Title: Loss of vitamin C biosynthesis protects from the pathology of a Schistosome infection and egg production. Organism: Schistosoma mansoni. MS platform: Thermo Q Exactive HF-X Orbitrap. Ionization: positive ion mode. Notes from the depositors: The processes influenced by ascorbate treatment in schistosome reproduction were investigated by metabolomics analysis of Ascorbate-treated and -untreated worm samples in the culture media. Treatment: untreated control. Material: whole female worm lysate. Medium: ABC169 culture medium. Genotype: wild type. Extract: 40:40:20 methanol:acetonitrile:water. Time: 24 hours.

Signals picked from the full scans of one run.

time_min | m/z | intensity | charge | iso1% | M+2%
6.31 | 117.074 | 1.1e8 | 1 | 5 | -
6.31 | 70.065 | 1.0e8 | 1 | 1 | -
6.31 | 71.068 | 3.5e6 | - | - | -
6.33 | 116.093 | 8.0e6 | 1 | 7 | -
6.33 | 116.064 | 2.7e6 | - | - | -
6.35 | 70.065 | 8.8e7 | 1 | 1 | -
6.35 | 116.048 | 6.5e6 | - | - | -
6.35 | 130.159 | 2.7e6 | - | - | -
6.35 | 298.153 | 2.6e6 | - | - | -
6.37 | 116.048 | 5.6e6 | - | - | -
6.37 | 134.117 | 3.8e6 | - | - | -
6.37 | 83.060 | 3.8e6 | - | - | -
6.37 | 239.111 | 3.4e6 | - | - | -
6.39 | 70.065 | 5.0e7 | - | - | -
6.40 | 116.070 | 9.8e8 | - | - | -
6.40 | 146.117 | 4.5e7 | 1 | 9 | -
6.40 | 354.168 | 2.8e7 | 1 | 8 | 2
6.40 | 162.112 | 6.5e6 | - | - | -
6.40 | 239.109 | 3.0e6 | - | - | -
6.40 | 239.113 | 2.6e6 | - | - | -
6.42 | 70.065 | 3.8e7 | - | - | -
6.42 | 118.122 | 1.5e7 | - | - | -
6.44 | 239.106 | 3.3e8 | 1 | 6 | 2
6.44 | 87.044 | 1.1e7 | - | - | -
6.46 | 477.203 | 7.3e6 | 1 | 14 | 6
6.46 | 499.185 | 6.3e6 | 1 | 15 | -
6.48 | 118.122 | 4.0e8 | 1 | 8 | -
6.48 | 116.071 | 2.5e8 | 1 | 0 | -
6.50 | 100.112 | 1.6e7 | 1 | 3 | -
6.50 | 182.081 | 4.3e6 | - | - | -
6.52 | 118.122 | 4.8e8 | 1 | 7 | -
6.52 | 116.071 | 2.0e8 | - | - | -
6.52 | 277.061 | 4.3e7 | 1 | 4 | 4
6.52 | 200.164 | 6.6e6 | 1 | 8 | -
6.54 | 118.086 | 7.4e7 | 1 | 3 | -
6.54 | 261.087 | 2.4e7 | 1 | 5 | -
6.56 | 158.154 | 1.7e7 | 1 | 4 | -
6.56 | 297.158 | 7.8e6 | - | - | -
6.59 | 118.086 | 3.5e7 | 1 | 5 | -
6.61 | 74.096 | 1.2e7 | 1 | 5 | -
6.61 | 178.134 | 7.5e6 | 1 | 5 | -
6.63 | 118.086 | 6.1e7 | - | - | -
6.63 | 162.112 | 4.3e7 | 1 | 4 | -
6.63 | 181.028 | 1.1e7 | 1 | 2 | -
6.63 | 165.051 | 9.2e6 | - | - | -
6.65 | 74.096 | 2.4e7 | 1 | 3 | -
6.67 | 104.107 | 6.2e6 | - | - | -
6.69 | 74.096 | 1.9e7 | 1 | 4 | -
6.69 | 104.107 | 1.5e7 | - | - | -
6.71 | 182.081 | 4.6e7 | 1 | 7 | -
6.71 | 118.086 | 3.7e7 | - | - | -
6.71 | 136.076 | 1.1e7 | 1 | 3 | -
6.71 | 123.044 | 4.3e6 | 1 | 4 | -
6.71 | 91.054 | 2.6e6 | 1 | 5 | -
6.73 | 165.054 | 6.8e6 | 1 | 4 | -
6.75 | 116.071 | 6.5e7 | - | - | -
6.75 | 74.096 | 8.4e6 | - | - | -
6.77 | 104.107 | 1.0e8 | - | - | -
6.80 | 104.107 | 2.0e8 | 1 | 7 | -
6.84 | 122.081 | 1.3e7 | - | - | -
6.86 | 104.107 | 2.4e8 | 1 | 6 | -
6.90 | 104.107 | 3.4e8 | 1 | 6 | -
6.92 | 104.107 | 3.9e8 | 1 | 5 | -
6.92 | 118.086 | 2.4e7 | - | - | -
6.96 | 104.107 | 3.2e8 | 1 | 6 | -
6.97 | 118.086 | 8.2e7 | 1 | 3 | -
6.97 | 70.065 | 2.8e6 | - | - | -
6.99 | 104.107 | 4.7e8 | 1 | 5 | -
7.05 | 104.107 | 4.4e8 | - | - | -
7.05 | 166.053 | 6.7e6 | 1 | 2 | 2
7.07 | 132.065 | 4.8e6 | - | - | -
7.13 | 105.110 | 2.1e7 | 1 | 1 | -
7.18 | 90.055 | 4.4e7 | - | - | -
7.18 | 120.065 | 1.4e7 | - | - | -
7.20 | 90.055 | 6.2e7 | - | - | -
7.20 | 132.077 | 4.9e7 | - | - | -
7.22 | 116.070 | 3.3e7 | - | - | -
7.26 | 90.055 | 1.4e8 | - | - | -
7.26 | 132.065 | 1.3e7 | 1 | 3 | -
7.28 | 120.065 | 2.6e7 | - | - | -
7.30 | 90.055 | 1.6e8 | - | - | -
7.32 | 132.077 | 1.0e8 | - | - | -
7.32 | 297.068 | 3.1e6 | - | - | -
7.34 | 336.086 | 6.2e6 | - | - | -
7.35 | 553.166 | 5.7e6 | 1 | 21 | 6
7.37 | 258.110 | 9.4e8 | 1 | 9 | 1
7.37 | 90.055 | 2.7e8 | - | - | -
7.37 | 280.092 | 9.8e7 | 1 | 5 | -
7.37 | 296.066 | 5.9e7 | - | - | -
7.37 | 537.193 | 2.6e7 | 1 | 14 | 2
7.37 | 515.211 | 1.4e7 | 1 | 15 | 4
7.37 | 184.073 | 5.4e6 | - | - | -
7.37 | 221.018 | 3.1e6 | - | - | -
7.39 | 120.065 | 5.9e7 | 1 | 2 | -
7.39 | 102.055 | 5.9e6 | - | - | -
7.39 | 74.060 | 3.6e6 | - | - | -
7.39 | 362.083 | 2.6e6 | 1 | 12 | -
7.41 | 258.102 | 3.9e6 | 1 | 20 | -
7.43 | 90.055 | 3.4e8 | 1 | 3 | -
7.43 | 147.076 | 4.0e7 | 1 | 4 | -
